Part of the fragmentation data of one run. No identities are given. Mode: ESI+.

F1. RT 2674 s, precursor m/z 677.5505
124.9997 1.5
184.0733 100.0
185.0768 29.3
186.0777 12.3

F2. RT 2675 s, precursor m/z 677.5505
183.9948 100.0
185.0542 40.2
186.0515 11.9
267.1879 1.0
619.7123 1.0
656.2714 1.1
659.7213 16.6

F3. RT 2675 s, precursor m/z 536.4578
104.1069 12.1
149.0447 41.5
152.1994 5.9
221.0835 13.0
223.0623 13.5
281.0510 100.0
299.0611 87.8
341.0193 12.6
344.9751 9.7
359.0297 12.1
415.0364 81.2
452.4120 6.1
503.1035 14.8
536.4530 13.1

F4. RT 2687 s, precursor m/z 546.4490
170.0221 10.3
233.0714 15.9
287.3401 9.8
345.3315 13.2
350.3167 15.6
407.3427 11.1
447.3494 66.5
452.3492 9.0
486.3952 12.9
503.2412 11.7
511.3071 16.0
522.2474 21.7
528.5071 69.6
529.4827 100.0

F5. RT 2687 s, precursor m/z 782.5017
120.9657 6.6
146.9816 7.1
184.0732 54.7
207.9979 100.0
336.3231 4.3
514.4586 24.1
575.5029 29.0
577.5179 2.6
597.4844 14.7
599.4999 6.2
638.4514 76.7
695.4581 4.8
697.5238 46.9
723.4928 5.7

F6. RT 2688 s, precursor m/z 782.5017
184.0553 4.6
207.9102 10.5
336.3398 5.1
575.6060 10.6
597.6435 5.8
599.5930 4.4
641.6719 1.1
684.6729 2.6
695.5790 13.9
697.5775 100.0
723.5734 13.9
764.5766 2.3

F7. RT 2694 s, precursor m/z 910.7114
283.0780 22.8
571.3425 17.0
581.6031 25.5
648.6270 20.6
649.7133 44.0
650.6903 44.4
667.7825 17.8
668.5223 40.2
725.8605 17.6
803.7881 17.2
826.4627 100.0
851.7796 19.3
882.7919 23.9
893.7601 28.1

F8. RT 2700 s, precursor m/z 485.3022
146.8328 8.5
201.1414 8.2
213.1266 9.7
217.0924 8.9
254.1805 9.5
398.4311 8.7
403.0534 8.0
412.3492 8.1
425.3420 16.6
432.5029 10.6
449.4665 12.8
450.3065 12.9
467.4337 100.0
468.3778 49.8

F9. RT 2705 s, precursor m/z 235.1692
112.9286 4.0
118.1271 100.0
122.9739 7.9
137.0812 1.6
139.0921 3.8
179.0857 4.8
189.1523 7.6
193.1463 8.1
205.1765 7.8
207.0494 2.4
217.2203 38.0
218.1501 13.5

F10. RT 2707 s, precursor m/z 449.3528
85.1169 38.0
86.0583 15.5
99.0210 26.2
100.0335 14.8
141.0168 96.1
142.0406 76.3
143.0505 18.9
289.1864 43.8
290.1706 93.2
291.1235 100.0
307.2256 8.0
308.2755 32.7
309.1924 33.5
431.4674 8.7

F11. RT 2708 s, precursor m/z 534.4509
154.1150 10.8
163.0918 18.6
337.3617 10.5
446.4756 16.0
447.4604 59.1
465.7388 15.5
475.4249 12.5
479.2723 10.8
489.5456 15.4
506.6090 18.1
516.5870 100.0
517.4664 40.0
518.4263 14.0
525.4030 11.5

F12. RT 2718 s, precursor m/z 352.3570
97.0800 37.0
112.9710 10.8
125.0520 43.5
139.0882 20.7
150.9855 12.1
153.1488 16.0
155.9630 16.1
167.0954 11.5
180.0948 19.8
222.1072 11.1
280.3257 11.6
317.2067 30.7
334.3505 100.0
335.2882 28.2

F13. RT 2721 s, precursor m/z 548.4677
264.2834 44.5
265.0972 6.9
282.1846 9.8
313.3031 16.7
348.3990 10.9
408.4800 8.7
430.3040 8.9
471.5103 14.5
513.8242 12.2
518.5430 15.3
530.5534 100.0
531.5818 43.3
539.3959 8.4
540.0477 29.4

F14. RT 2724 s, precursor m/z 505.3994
153.0855 14.0
181.1544 33.2
212.1701 16.2
218.9613 12.7
251.2522 18.3
285.1938 14.0
384.0207 13.3
407.4990 14.7
419.2685 17.8
445.5257 100.0
469.6995 29.3
477.5819 27.3
488.5785 29.3
496.9831 10.9

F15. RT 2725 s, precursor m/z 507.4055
225.0126 9.8
241.0820 6.2
243.1009 11.9
251.2129 5.4
271.1468 9.2
433.4442 5.3
436.2383 4.4
447.3176 12.4
448.4377 18.8
462.4849 5.2
465.4958 8.0
479.5581 6.7
489.4715 100.0
499.4480 4.0

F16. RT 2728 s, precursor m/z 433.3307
118.0847 2.8
127.0468 51.1
141.0088 55.8
148.9736 52.5
275.1082 100.0
289.2781 82.0
293.2833 22.9
307.1920 20.6
321.0314 10.8
323.0114 10.9
397.4294 6.8
415.3678 28.4
416.3253 13.7
424.8386 3.4

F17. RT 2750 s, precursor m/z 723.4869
110.0044 2.5
134.9204 2.6
146.9818 13.1
184.0731 22.3
318.9052 2.4
327.6847 2.4
379.8642 2.5
407.9642 2.4
514.0778 2.4
540.4746 100.0
548.0372 2.7
646.4229 2.7
664.4658 42.0
691.7466 2.2

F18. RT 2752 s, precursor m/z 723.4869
537.6640 1.7
538.6434 10.2
540.5309 4.6
541.5709 3.1
625.6803 4.7
664.5951 100.0
665.6697 10.7
674.7789 1.1
688.7006 1.2
706.6381 2.2

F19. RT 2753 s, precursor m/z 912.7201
283.1519 24.2
284.0250 15.1
467.3502 15.0
508.6899 18.0
630.6837 31.2
642.5004 16.7
649.6819 25.8
650.6710 15.5
652.7525 100.0
825.7330 27.0
827.6351 57.4
854.6516 17.3
894.8501 27.0
895.7647 28.4

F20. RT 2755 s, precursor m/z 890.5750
512.2551 16.8
552.1902 20.5
577.9807 34.5
705.5838 43.5
746.5931 30.8
792.6475 24.9
803.0497 17.5
803.6942 91.1
805.3619 37.8
827.6490 100.0
832.5253 16.5
856.3299 42.7
872.6143 75.3
873.9645 25.9

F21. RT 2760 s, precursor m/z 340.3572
96.0766 13.2
155.0797 10.1
156.0955 12.6
172.1979 14.8
186.1766 18.6
200.1706 11.9
214.2167 9.9
266.3354 52.1
280.2109 71.6
304.2273 16.0
312.0966 15.6
322.3802 100.0
323.2827 26.8
326.1089 14.7

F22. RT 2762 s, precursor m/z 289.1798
70.9459 5.9
106.1266 100.0
135.1692 22.8
149.1696 7.3
165.2100 16.6
228.2694 7.3
230.1443 34.1
249.7956 9.9

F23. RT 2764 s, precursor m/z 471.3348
205.1117 14.1
270.2649 58.6
271.2265 79.2
329.2556 28.8
330.2147 99.7
331.2414 62.0
339.3329 13.0
411.3210 16.9
422.4256 13.1
435.4673 12.7
452.6859 14.7
453.4770 100.0
454.3935 31.0
462.9592 23.2

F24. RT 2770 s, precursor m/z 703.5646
184.0011 100.0
185.0160 24.4
186.0284 11.3
615.5934 1.1
645.5228 2.3
646.2687 1.3
647.5118 1.5
671.5715 2.0
685.6906 21.9

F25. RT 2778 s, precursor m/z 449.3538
117.1459 7.2
123.1170 13.1
149.0233 100.0
150.0267 68.9
151.0277 26.4
151.1464 6.9
165.0982 5.3
273.9677 6.1
314.0827 6.3
325.9179 6.3
383.3532 5.8
431.3319 7.6
449.3482 16.1

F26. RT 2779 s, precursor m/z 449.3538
85.0867 25.4
86.0570 16.1
99.0698 21.0
100.0764 12.0
141.0771 73.2
142.0804 62.0
143.0483 17.7
149.0602 8.1
289.2415 38.0
290.2440 100.0
291.2056 99.7
308.3622 29.7
309.2678 27.1
431.4911 13.7

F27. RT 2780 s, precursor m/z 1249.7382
730.4583 2.9
884.7925 100.0
885.7337 4.7
1046.8164 64.3
1047.6420 4.5

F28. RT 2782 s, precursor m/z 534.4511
152.9853 7.4
255.1901 12.5
328.2239 21.7
406.7795 7.0
421.3894 7.0
436.5270 8.0
461.3934 13.4
462.5075 7.6
475.7968 8.1
481.4483 10.6
490.5725 8.0
498.5121 17.1
516.6078 100.0
525.4370 7.0

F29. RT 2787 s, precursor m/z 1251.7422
730.4911 3.8
731.3984 4.3
884.7342 31.5
885.7318 100.0
886.7341 39.2
1046.8032 9.8
1047.8625 76.2
1048.7891 31.4

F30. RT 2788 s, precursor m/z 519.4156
112.9996 7.8
281.1693 6.6
327.7713 6.3
364.4400 8.1
365.2766 6.9
384.4060 7.3
433.2483 8.2
461.4167 13.4
463.3950 73.4
475.3634 6.4
484.9387 7.9
501.5764 100.0
502.3761 23.4
508.0706 7.2

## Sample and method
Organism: Homo sapiens
Acquired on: LTQ Orbitrap Velos
Sample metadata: time: 12 h; material: primary lung fibroblasts; treatment: mock infection (no virus); method: lipidomics LC-MS/MS, positive mode, HSS T3, LTQ Orbitrap Velos
Project: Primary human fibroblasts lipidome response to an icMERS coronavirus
